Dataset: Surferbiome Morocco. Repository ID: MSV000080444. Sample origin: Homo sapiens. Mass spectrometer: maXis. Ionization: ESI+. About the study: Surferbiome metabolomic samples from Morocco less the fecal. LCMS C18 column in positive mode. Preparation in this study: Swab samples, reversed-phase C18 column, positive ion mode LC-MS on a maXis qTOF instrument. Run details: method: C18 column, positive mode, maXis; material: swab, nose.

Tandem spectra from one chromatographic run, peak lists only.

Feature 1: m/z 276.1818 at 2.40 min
x: [141.0957, 149.0965, 181.1218, 201.0803, 205.1200, 206.1236, 223.1317, 224.1362, 225.1470, 233.0720, 233.1397, 241.1423, 242.1499, 243.1227, 254.0652, 259.1527, 261.1395, 267.0637]
ab: [342, 282, 250, 198, 360, 235, 527, 292, 381, 196, 206, 999, 209, 464, 188, 313, 383, 412]

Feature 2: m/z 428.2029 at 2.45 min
x: [129.0530, 131.0822, 133.0899, 160.0864, 173.1362, 175.0810, 184.0740, 216.0849, 216.1229, 239.0645, 247.1270, 265.1404, 284.1588, 329.0520, 359.0868, 363.6784, 396.2089, 428.2075]
ab: [104, 107, 110, 103, 113, 152, 999, 130, 106, 123, 106, 273, 104, 106, 107, 154, 112, 806]

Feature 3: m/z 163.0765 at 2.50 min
x: [91.0528, 104.9235, 105.0326, 116.0749, 117.9738, 118.1531, 121.9737, 122.0483, 127.0914, 130.1077, 131.0504, 139.9845, 143.0375, 147.0380, 151.0668, 161.0615, 163.0740]
ab: [218, 335, 599, 243, 309, 274, 294, 330, 360, 167, 467, 193, 198, 426, 365, 406, 999]

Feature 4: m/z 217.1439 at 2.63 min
x: [81.0687, 97.1030, 125.0948, 131.0856, 137.0947, 143.1051, 145.0798, 155.0732, 173.0808, 174.0750, 179.1182, 183.1015, 195.0505, 196.0827, 201.0874, 201.1153, 215.0751, 217.1427]
ab: [110, 303, 213, 157, 173, 102, 114, 182, 167, 114, 105, 203, 121, 185, 182, 189, 104, 999]

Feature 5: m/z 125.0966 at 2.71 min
x: [84.9590, 97.1046, 106.0279, 107.0395, 107.0856, 108.0393, 125.0996]
ab: [314, 365, 236, 393, 449, 365, 999]

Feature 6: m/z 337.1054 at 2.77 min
x: [109.0293, 122.0988, 123.0430, 140.0855, 154.0919, 165.0901, 197.1084, 201.1056, 234.1719, 249.1152, 258.0793, 260.0764, 273.0879, 302.1852, 302.2716, 305.0994, 321.1666, 337.1035]
ab: [95, 110, 129, 100, 112, 137, 96, 114, 97, 97, 116, 96, 133, 117, 110, 172, 97, 999]

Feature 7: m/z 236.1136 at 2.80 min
x: [125.0244, 143.1053, 159.0655, 159.1771, 160.0699, 173.1165, 174.0434, 175.0919, 189.0852, 189.1603, 191.0663, 214.0906, 215.0924, 217.1492, 219.0651, 219.1188, 219.1482, 236.1149]
ab: [145, 262, 999, 145, 233, 487, 155, 165, 182, 182, 153, 148, 199, 250, 255, 453, 155, 383]

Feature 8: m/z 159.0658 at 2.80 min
x: [93.0668, 95.0872, 97.0673, 99.0437, 99.0815, 112.9730, 113.0969, 113.1004, 114.1011, 117.0537, 117.0878, 124.0815, 132.1015, 141.0913, 141.9599, 142.0901, 142.1068, 159.0652]
ab: [95, 185, 103, 101, 116, 82, 159, 149, 109, 124, 74, 93, 72, 202, 79, 79, 114, 999]

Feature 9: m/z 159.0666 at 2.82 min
x: [81.0757, 88.1156, 93.9319, 97.0654, 105.0700, 106.9983, 113.0978, 117.0572, 123.0760, 126.0334, 132.1129, 137.0783, 141.0841, 142.0878, 143.0491, 148.0810, 155.0037, 159.0647]
ab: [117, 110, 97, 106, 88, 75, 303, 99, 80, 128, 90, 79, 175, 113, 82, 104, 97, 999]

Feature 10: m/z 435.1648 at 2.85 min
x: [109.0667, 131.0822, 167.0721, 181.0518, 187.0735, 193.0431, 203.0717, 233.0823, 249.1137, 252.0929, 263.0916, 274.0644, 293.0830, 339.1163, 387.1497, 399.1382, 417.1536, 418.1623]
ab: [132, 147, 314, 999, 238, 175, 136, 214, 342, 143, 221, 175, 137, 137, 140, 290, 453, 195]

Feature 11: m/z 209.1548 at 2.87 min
x: [105.0358, 109.1000, 113.0640, 119.0884, 121.1048, 123.0800, 123.0997, 126.1005, 131.0982, 135.0887, 139.0733, 149.0601, 152.1119, 165.0979, 185.1491, 191.1425, 199.7857, 209.1512]
ab: [719, 298, 272, 496, 246, 913, 246, 265, 298, 272, 272, 999, 302, 268, 280, 492, 265, 749]

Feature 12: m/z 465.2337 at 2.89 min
x: [115.0383, 133.0496, 135.1141, 151.0379, 153.1281, 154.1311, 171.1361, 227.1166, 241.0698, 247.0880, 259.0794, 265.1472, 267.1571, 295.1013, 313.0876, 394.2253, 449.2356, 463.2270]
ab: [160, 292, 106, 150, 999, 109, 64, 66, 58, 68, 109, 71, 185, 141, 98, 57, 58, 67]

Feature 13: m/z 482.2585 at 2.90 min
x: [115.0408, 133.0513, 135.1164, 137.0598, 151.0392, 153.1289, 154.1284, 171.1421, 181.0503, 184.0720, 185.0830, 231.0583, 267.1580, 296.0977, 443.1599, 463.2326, 480.2512, 482.2585]
ab: [169, 211, 152, 197, 246, 999, 215, 133, 777, 169, 164, 211, 450, 157, 190, 146, 155, 323]

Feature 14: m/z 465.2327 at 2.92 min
x: [133.0497, 134.0486, 135.1157, 137.1133, 151.0406, 153.1283, 154.1307, 155.1599, 169.0505, 196.1105, 223.0918, 241.0761, 267.1566, 295.0853, 313.0940, 338.1403, 448.1960, 463.2026]
ab: [295, 266, 188, 183, 999, 678, 245, 197, 371, 193, 255, 269, 323, 345, 492, 181, 252, 205]

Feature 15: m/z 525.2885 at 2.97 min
x: [137.0600, 163.0767, 171.1029, 181.0509, 189.1113, 227.1287, 245.1405, 246.1372, 263.1126, 263.1486, 264.1543, 267.1567, 285.1326, 295.1380, 327.1586, 328.1620, 343.1051, 345.1706]
ab: [720, 561, 249, 409, 233, 658, 999, 256, 213, 382, 201, 274, 206, 324, 732, 206, 234, 307]

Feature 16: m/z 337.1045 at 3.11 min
x: [101.0581, 125.0967, 149.0956, 161.1042, 162.0974, 163.0710, 177.0974, 197.1257, 225.1132, 242.1234, 245.0990, 248.2086, 253.9510, 284.1504, 301.1478, 335.1466, 335.1753, 337.1044]
ab: [91, 144, 148, 91, 96, 88, 88, 88, 92, 100, 89, 100, 91, 92, 125, 114, 161, 999]

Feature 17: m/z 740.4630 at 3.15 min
x: [133.0855, 138.0133, 167.0653, 181.0481, 183.0559, 211.1428, 317.1827, 319.1354, 325.1274, 351.1749, 365.2009, 369.2346, 409.2161, 410.2105, 429.1275, 435.2481, 723.4413, 740.4611]
ab: [278, 123, 134, 266, 132, 224, 165, 122, 132, 129, 207, 158, 148, 175, 125, 125, 132, 999]

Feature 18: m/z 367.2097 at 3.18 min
x: [85.1056, 101.0597, 124.0793, 125.0581, 149.0600, 161.0974, 173.0876, 193.1263, 223.1310, 231.1351, 333.2086, 347.2199, 349.1968, 351.2163, 365.0991, 365.1396, 365.1978, 367.2077]
ab: [134, 205, 130, 124, 168, 154, 124, 140, 168, 124, 252, 132, 269, 141, 127, 151, 281, 999]

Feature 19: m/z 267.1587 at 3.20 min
x: [99.0444, 100.9742, 119.0883, 139.0724, 140.0784, 173.0924, 180.0558, 189.1293, 205.0882, 230.2067, 231.1382, 233.0857, 233.1558, 233.1605, 249.1508, 250.1588, 251.1659, 267.1580]
ab: [508, 345, 486, 327, 305, 323, 327, 327, 340, 327, 605, 310, 358, 433, 769, 310, 314, 999]

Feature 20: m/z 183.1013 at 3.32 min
x: [93.0650, 95.0884, 97.9960, 123.0495, 125.0646, 136.1257, 141.9646, 143.0858, 149.0114, 155.0459, 157.0150, 160.0562, 161.0990, 164.8985, 165.0892, 165.1293, 167.1120, 183.0989]
ab: [195, 351, 186, 183, 171, 192, 259, 177, 174, 218, 174, 259, 180, 268, 295, 192, 177, 999]

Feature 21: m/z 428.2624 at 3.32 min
x: [89.0580, 109.0681, 121.1035, 133.0895, 143.1057, 155.1014, 177.1113, 180.0931, 205.1208, 221.1388, 224.1322, 233.0738, 253.1130, 391.2075, 393.2650, 402.1945, 411.2256, 412.2112]
ab: [565, 480, 484, 999, 699, 434, 864, 419, 361, 500, 500, 476, 438, 442, 400, 396, 442, 419]

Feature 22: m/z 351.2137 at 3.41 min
x: [123.1185, 133.1025, 135.0909, 145.1013, 151.0739, 167.0678, 171.1133, 195.0455, 205.0916, 261.1418, 299.1909, 315.1857, 332.1568, 332.2173, 333.2029, 349.1953, 349.2000, 351.2143]
ab: [72, 71, 79, 105, 118, 92, 72, 78, 75, 74, 72, 115, 126, 103, 191, 84, 121, 999]

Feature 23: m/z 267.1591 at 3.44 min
x: [91.9541, 113.0985, 145.0894, 149.0964, 157.0824, 191.0627, 192.1055, 208.1455, 209.1188, 215.1479, 231.1445, 243.1143, 245.0928, 249.1177, 249.1483, 250.1009, 251.1752, 256.0685]
ab: [565, 671, 581, 622, 630, 688, 581, 859, 827, 581, 614, 688, 737, 786, 778, 802, 999, 622]

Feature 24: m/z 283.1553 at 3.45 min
x: [107.0478, 135.1233, 149.0947, 155.0718, 155.0980, 167.0775, 184.0984, 207.1367, 213.1698, 217.1195, 223.1307, 227.1279, 247.1338, 264.1585, 265.1489, 265.1780, 281.1903, 283.1522]
ab: [736, 592, 513, 545, 506, 880, 500, 723, 519, 500, 513, 532, 999, 749, 657, 526, 552, 683]

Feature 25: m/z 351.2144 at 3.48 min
x: [109.0653, 125.0553, 151.0947, 166.1260, 211.1319, 217.1432, 235.1278, 257.1817, 273.1730, 291.1223, 314.2045, 315.1859, 332.6858, 333.2142, 335.2175, 337.1314, 349.1995, 351.2139]
ab: [87, 108, 119, 83, 101, 114, 91, 81, 103, 87, 140, 122, 82, 119, 90, 81, 322, 999]

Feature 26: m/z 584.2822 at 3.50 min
x: [181.0533, 184.0740, 185.0807, 209.1241, 267.1573, 268.0887, 337.0974, 383.2149, 403.1314, 423.2262, 533.2853, 566.3358, 581.3231, 581.3752, 582.2296, 582.2830, 582.3313, 584.2821]
ab: [137, 999, 115, 81, 84, 141, 92, 91, 100, 82, 81, 93, 94, 87, 90, 141, 93, 635]

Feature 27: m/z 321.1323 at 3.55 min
x: [90.9685, 95.0837, 99.0794, 113.0621, 141.0872, 143.1035, 149.0381, 183.1132, 187.1071, 196.0825, 237.0310, 237.1902, 270.0673, 285.1331, 285.1768, 287.1524, 305.1706, 321.1310]
ab: [106, 110, 109, 106, 182, 101, 127, 101, 101, 106, 101, 129, 112, 110, 180, 266, 163, 999]

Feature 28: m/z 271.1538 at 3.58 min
x: [85.0690, 111.0417, 111.0794, 123.0826, 123.1135, 155.1078, 157.0848, 169.0866, 175.0284, 189.1331, 192.8281, 217.1353, 237.1137, 237.1472, 251.1079, 252.2097, 253.1428, 253.1716]
ab: [520, 500, 466, 419, 695, 425, 452, 425, 452, 526, 425, 439, 425, 614, 425, 432, 999, 452]

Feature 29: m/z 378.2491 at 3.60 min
x: [113.0979, 125.0579, 132.1017, 160.0790, 176.1508, 181.0524, 190.1215, 230.1044, 233.1814, 243.1660, 277.1571, 319.1357, 323.1846, 341.1895, 343.1620, 343.2165, 349.1746, 361.2313]
ab: [251, 196, 217, 209, 214, 201, 204, 259, 199, 322, 196, 209, 196, 267, 222, 999, 201, 199]

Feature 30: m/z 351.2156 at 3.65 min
x: [127.0732, 139.0763, 153.0939, 163.1125, 182.1182, 183.1390, 205.1655, 211.1343, 251.1654, 259.0960, 275.1689, 299.1307, 301.0937, 333.1891, 335.1880, 349.1577, 349.1950, 351.2142]
ab: [305, 250, 469, 273, 242, 276, 322, 775, 245, 282, 245, 282, 354, 305, 265, 490, 576, 999]

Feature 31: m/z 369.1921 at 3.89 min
x: [97.0647, 105.0345, 132.1011, 141.0930, 141.1203, 149.0591, 150.0608, 177.0938, 185.1152, 211.0915, 265.0758, 333.1251, 333.2208, 335.2256, 349.2024, 351.1834, 353.2037, 367.2142]
ab: [282, 324, 339, 771, 249, 999, 351, 363, 240, 318, 234, 240, 342, 297, 294, 468, 336, 573]

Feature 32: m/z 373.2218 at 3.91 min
x: [97.0282, 99.0454, 123.0782, 125.0965, 127.1120, 173.1320, 196.1354, 222.1200, 321.1699, 328.2735, 353.2393, 355.2318, 357.1580, 357.1866, 357.2259, 357.2371, 371.2541, 373.2191]
ab: [282, 268, 332, 342, 696, 272, 307, 307, 314, 293, 346, 360, 268, 325, 300, 519, 332, 999]

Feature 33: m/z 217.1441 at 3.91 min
x: [97.0627, 101.0601, 105.0354, 106.9799, 109.0999, 135.1135, 141.0329, 145.1013, 152.0774, 153.8427, 157.1222, 160.9907, 171.1160, 181.1200, 199.1033, 199.1317, 204.0538, 217.1427]
ab: [551, 329, 431, 449, 409, 641, 329, 340, 346, 358, 392, 420, 369, 414, 380, 375, 500, 999]

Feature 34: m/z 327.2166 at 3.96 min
x: [123.0799, 153.0885, 155.1095, 158.1588, 167.1080, 179.1075, 183.1019, 289.1803, 291.1464, 291.1967, 294.1786, 308.1848, 309.1754, 309.2089, 310.1667, 311.1843, 325.1799, 327.2152]
ab: [500, 999, 699, 560, 477, 483, 744, 500, 539, 694, 511, 588, 843, 716, 511, 666, 611, 738]

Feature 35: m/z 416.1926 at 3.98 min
x: [99.0470, 109.0647, 109.1021, 117.0923, 121.1011, 143.1098, 149.0604, 150.0634, 227.1333, 227.1796, 229.0863, 265.1538, 293.1054, 343.2283, 379.2448, 399.1927, 399.2321, 414.2193]
ab: [346, 241, 231, 209, 239, 303, 999, 414, 400, 255, 215, 259, 394, 249, 267, 245, 438, 259]

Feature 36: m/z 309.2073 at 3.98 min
x: [81.0812, 97.1017, 99.0468, 121.1014, 125.0965, 132.8820, 153.0877, 209.1605, 211.1689, 222.0907, 224.0919, 227.1617, 245.1375, 273.1719, 291.1871, 291.1917, 293.1833, 293.2210]
ab: [420, 466, 415, 994, 425, 466, 625, 446, 563, 430, 676, 466, 497, 999, 697, 492, 615, 456]

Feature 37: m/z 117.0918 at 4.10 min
x: [80.9577, 98.0905]
ab: [999, 841]

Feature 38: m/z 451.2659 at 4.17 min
x: [109.0625, 111.1318, 123.0812, 147.0837, 159.0826, 207.0952, 217.0709, 227.1322, 235.1008, 245.1440, 265.1730, 280.1545, 307.1925, 399.2500, 414.2121, 433.2540, 449.2495, 451.2631]
ab: [251, 194, 178, 253, 203, 224, 210, 196, 258, 221, 182, 237, 208, 271, 271, 310, 557, 999]

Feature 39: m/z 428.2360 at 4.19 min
x: [123.1223, 125.0957, 159.1168, 163.1090, 209.1157, 219.1465, 227.1221, 227.1263, 245.1405, 267.1188, 360.3498, 375.2094, 393.2390, 395.2627, 395.2721, 411.2465, 413.2282, 428.2365]
ab: [290, 660, 385, 292, 426, 342, 611, 350, 339, 292, 292, 405, 284, 556, 391, 391, 370, 999]

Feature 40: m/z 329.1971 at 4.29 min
x: [95.0904, 109.0955, 125.0562, 128.0722, 135.0444, 141.0905, 149.0591, 149.0964, 153.0995, 165.1025, 167.1047, 179.1443, 293.1681, 293.2092, 295.2255, 309.2147, 311.1819, 313.2032]
ab: [304, 457, 399, 300, 304, 736, 999, 391, 366, 285, 435, 337, 428, 904, 282, 384, 505, 333]

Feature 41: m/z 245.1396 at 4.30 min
x: [83.0883, 97.1047, 107.0888, 125.1026, 129.0868, 133.0652, 155.1399, 161.0612, 167.1368, 185.0840, 189.1220, 190.1075, 203.0667, 206.0863, 209.1509, 225.1224, 229.0859, 245.1401]
ab: [259, 452, 226, 372, 204, 211, 197, 204, 208, 197, 372, 233, 251, 219, 204, 248, 204, 999]

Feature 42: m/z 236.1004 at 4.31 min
x: [93.0726, 98.1101, 120.0708, 121.0662, 125.0969, 127.1091, 133.1046, 145.1012, 171.0457, 175.1230, 178.1004, 180.0771, 187.0554, 193.1566, 206.0749, 215.1099, 218.1528, 226.1437]
ab: [764, 764, 599, 776, 893, 788, 776, 705, 776, 611, 611, 729, 670, 647, 776, 893, 881, 999]

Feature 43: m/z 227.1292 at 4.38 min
x: [98.1121, 105.0387, 122.1009, 125.0956, 127.1181, 135.1152, 149.0632, 169.1211, 175.1152, 185.1030, 185.1544, 193.1218, 203.1036, 209.1522, 211.0387, 211.0980, 211.1327, 212.1048]
ab: [421, 432, 403, 374, 713, 374, 999, 473, 561, 473, 403, 625, 385, 648, 391, 894, 894, 461]

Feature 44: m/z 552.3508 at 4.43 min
x: [93.0706, 125.0976, 179.1381, 184.0753, 185.0758, 207.1393, 221.1122, 227.1221, 265.1473, 267.1230, 290.2137, 308.2185, 401.2227, 533.3372, 549.2938, 549.3775, 550.3009, 552.3518]
ab: [162, 165, 198, 639, 189, 175, 151, 224, 154, 178, 363, 336, 223, 141, 255, 164, 234, 999]

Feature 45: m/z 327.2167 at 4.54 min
x: [83.0839, 93.0701, 97.1046, 107.0872, 109.0998, 125.0964, 127.1137, 169.0833, 185.9235, 191.1397, 193.1595, 211.1323, 289.1790, 291.2041, 304.2795, 307.1707, 308.2386, 327.2148]
ab: [437, 702, 385, 552, 588, 999, 619, 453, 416, 385, 375, 759, 448, 463, 380, 609, 484, 681]

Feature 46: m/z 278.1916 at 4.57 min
x: [93.0727, 102.0136, 121.1013, 135.1239, 153.0498, 179.0870, 201.0520, 203.0130, 204.0823, 209.0968, 218.1076, 233.1283, 234.1628, 237.1168, 237.1413, 260.1590, 262.1829, 278.1887]
ab: [291, 275, 267, 324, 259, 307, 263, 348, 267, 271, 425, 631, 271, 271, 267, 303, 263, 999]

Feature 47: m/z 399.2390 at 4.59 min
x: [107.0464, 111.0773, 150.0647, 172.1092, 183.1360, 189.1159, 193.1197, 209.1212, 211.1327, 227.1290, 363.2184, 364.2195, 365.2345, 379.2477, 381.1752, 381.2163, 397.2393, 399.2363]
ab: [188, 170, 222, 175, 255, 299, 410, 192, 999, 209, 196, 277, 377, 314, 207, 190, 212, 360]

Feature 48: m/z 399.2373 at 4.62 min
x: [97.0634, 111.0849, 127.0755, 139.0748, 139.1107, 145.1023, 153.1013, 157.0997, 163.1129, 167.1029, 193.1218, 227.1273, 245.0844, 365.2316, 379.3297, 383.2131, 383.2430, 397.2858]
ab: [635, 369, 532, 472, 600, 463, 369, 497, 468, 521, 541, 458, 364, 999, 364, 571, 576, 384]

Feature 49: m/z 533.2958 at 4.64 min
x: [125.0949, 143.1045, 227.1281, 261.1072, 325.1723, 335.1925, 347.2311, 369.2319, 387.2354, 401.2115, 405.2380, 450.2979, 495.3251, 496.2956, 497.2817, 518.2918, 531.2879, 533.3007]
ab: [437, 393, 610, 406, 376, 383, 332, 725, 664, 565, 318, 322, 322, 494, 376, 359, 565, 999]

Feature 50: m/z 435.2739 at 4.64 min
x: [109.0998, 163.1189, 171.1015, 189.1119, 205.1171, 215.1769, 227.1302, 229.1405, 245.1356, 399.2367, 400.2464, 401.2381, 415.2366, 415.2668, 417.2525, 417.3010, 419.2424, 435.2716]
ab: [170, 150, 218, 273, 161, 214, 280, 152, 351, 401, 148, 164, 232, 177, 189, 202, 157, 999]

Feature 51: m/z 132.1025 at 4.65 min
x: [86.0948, 87.0959, 87.1107, 87.1237, 88.0484, 113.9619, 115.0724, 115.9633, 129.0642, 132.1004]
ab: [684, 160, 323, 250, 78, 438, 197, 184, 192, 999]

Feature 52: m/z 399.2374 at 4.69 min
x: [99.0459, 107.0856, 147.1167, 151.1083, 165.1208, 175.1127, 179.1091, 183.1340, 193.1230, 209.1179, 210.1205, 211.1313, 227.1236, 365.2525, 379.2354, 379.2621, 397.2606, 399.2373]
ab: [455, 609, 485, 461, 567, 520, 473, 497, 526, 999, 538, 792, 845, 467, 514, 473, 479, 597]

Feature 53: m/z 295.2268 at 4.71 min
x: [97.1007, 99.0788, 107.0848, 109.1187, 125.0979, 135.1194, 163.1191, 178.0529, 248.1994, 259.1349, 259.2076, 261.1838, 276.1466, 277.2126, 278.2259, 279.2312, 293.2106, 295.2245]
ab: [439, 613, 714, 386, 386, 597, 375, 375, 460, 391, 460, 396, 428, 502, 999, 597, 486, 793]

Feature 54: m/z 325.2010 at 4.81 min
x: [93.0666, 119.0862, 123.0857, 165.0940, 179.1048, 186.1106, 206.9893, 207.0993, 219.0172, 262.2032, 289.2061, 290.1817, 291.1940, 306.2080, 307.1942, 309.2104, 323.1827, 325.2046]
ab: [999, 809, 860, 583, 751, 547, 656, 627, 569, 591, 860, 795, 591, 663, 663, 846, 722, 635]

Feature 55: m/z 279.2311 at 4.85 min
x: [95.0879, 101.9374, 109.1016, 113.0936, 133.0860, 137.0900, 153.0917, 155.1067, 178.0863, 180.0879, 209.1515, 224.1722, 233.1291, 250.2424, 261.2258, 262.2805, 263.1376, 279.2308]
ab: [477, 194, 441, 174, 210, 174, 194, 202, 171, 171, 278, 241, 224, 188, 281, 188, 171, 999]

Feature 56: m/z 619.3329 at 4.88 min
x: [171.1012, 195.1012, 227.1280, 228.1315, 237.1502, 245.1382, 303.1583, 307.1906, 401.2215, 413.2170, 415.2340, 429.2356, 431.2239, 433.2254, 555.3062, 601.3175, 617.3419, 619.3336]
ab: [329, 215, 999, 223, 206, 251, 239, 201, 260, 248, 388, 235, 449, 211, 331, 303, 300, 294]

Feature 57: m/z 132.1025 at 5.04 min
x: [86.0952, 89.0605, 114.0617, 132.0995]
ab: [477, 222, 155, 999]

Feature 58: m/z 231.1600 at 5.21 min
x: [109.9092, 111.0836, 115.0747, 118.0882, 139.0733, 140.1185, 149.1280, 155.1153, 157.1241, 167.1142, 170.0723, 183.0963, 187.1263, 203.1284, 204.1312, 209.1027, 209.1228, 213.0305]
ab: [771, 543, 901, 749, 630, 586, 727, 912, 706, 565, 749, 662, 684, 999, 684, 662, 565, 803]

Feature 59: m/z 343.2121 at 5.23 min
x: [95.0843, 99.0804, 121.1007, 125.0998, 137.0963, 163.0756, 163.1084, 164.0805, 171.1009, 189.1124, 209.1156, 227.1272, 245.0633, 307.2169, 321.1462, 325.1986, 326.2023, 343.2085]
ab: [267, 252, 304, 280, 257, 999, 359, 232, 428, 393, 425, 245, 245, 294, 294, 410, 435, 766]

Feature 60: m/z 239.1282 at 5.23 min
x: [105.0350, 117.0901, 133.0836, 134.1061, 137.1436, 151.0667, 157.0699, 160.9781, 161.0967, 163.0770, 164.1235, 176.1480, 177.1336, 189.1085, 190.0857, 196.1300, 197.0889, 197.1196]
ab: [346, 482, 278, 258, 361, 312, 268, 214, 263, 999, 297, 322, 302, 268, 302, 283, 278, 263]
